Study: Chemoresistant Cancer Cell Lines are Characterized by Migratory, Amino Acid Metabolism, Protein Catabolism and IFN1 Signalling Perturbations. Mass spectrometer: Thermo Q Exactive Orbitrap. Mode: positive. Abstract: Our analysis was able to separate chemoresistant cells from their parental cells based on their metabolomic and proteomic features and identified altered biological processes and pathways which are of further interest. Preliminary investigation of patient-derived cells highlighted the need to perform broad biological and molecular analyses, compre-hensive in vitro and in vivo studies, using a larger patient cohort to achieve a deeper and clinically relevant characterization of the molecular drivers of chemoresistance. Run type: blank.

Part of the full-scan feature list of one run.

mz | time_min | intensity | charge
347.1964 | 27.03 | 2.3e5 | -
344.1489 | 27.03 | 2.2e5 | -
275.9206 | 27.03 | 2.1e5 | -
362.8552 | 27.03 | 2.0e5 | -
370.7531 | 27.03 | 1.9e5 | -
302.2320 | 27.03 | 1.9e5 | -
272.2208 | 27.03 | 1.8e5 | -
160.0969 | 27.03 | 1.3e5 | -
455.7840 | 27.03 | 1.2e5 | -
157.0857 | 27.03 | 1.0e5 | -
147.0763 | 27.03 | 8.6e4 | -
257.2108 | 27.05 | 1.1e6 | -
89.9400 | 27.05 | 5.6e5 | -
269.2111 | 27.05 | 5.0e5 | -
274.2377 | 27.05 | 4.9e5 | -
103.0867 | 27.05 | 3.6e5 | -
179.1068 | 27.05 | 3.2e5 | -
126.1027 | 27.05 | 3.2e5 | -
101.0711 | 27.05 | 3.1e5 | -
397.7640 | 27.05 | 3.1e5 | -
526.3739 | 27.05 | 2.8e5 | -
246.2061 | 27.05 | 2.7e5 | -
213.1849 | 27.05 | 2.6e5 | -
239.2008 | 27.05 | 2.5e5 | -
117.0660 | 27.05 | 2.1e5 | -
140.0820 | 27.05 | 2.0e5 | -
173.1284 | 27.05 | 1.8e5 | -
167.0340 | 27.05 | 1.5e5 | -
396.9160 | 27.05 | 1.5e5 | -
360.3105 | 27.05 | 1.5e5 | -
459.2719 | 27.05 | 1.5e5 | -
294.1334 | 27.05 | 1.4e5 | -
98.0715 | 27.05 | 1.3e5 | -
171.8702 | 27.05 | 1.1e5 | -
297.2419 | 27.06 | 3.5e5 | -
281.1284 | 27.06 | 2.7e5 | -
174.9850 | 27.06 | 2.0e5 | -
129.0659 | 27.06 | 1.7e5 | -
391.9591 | 27.08 | 6.8e5 | -
212.0619 | 27.08 | 6.8e5 | -
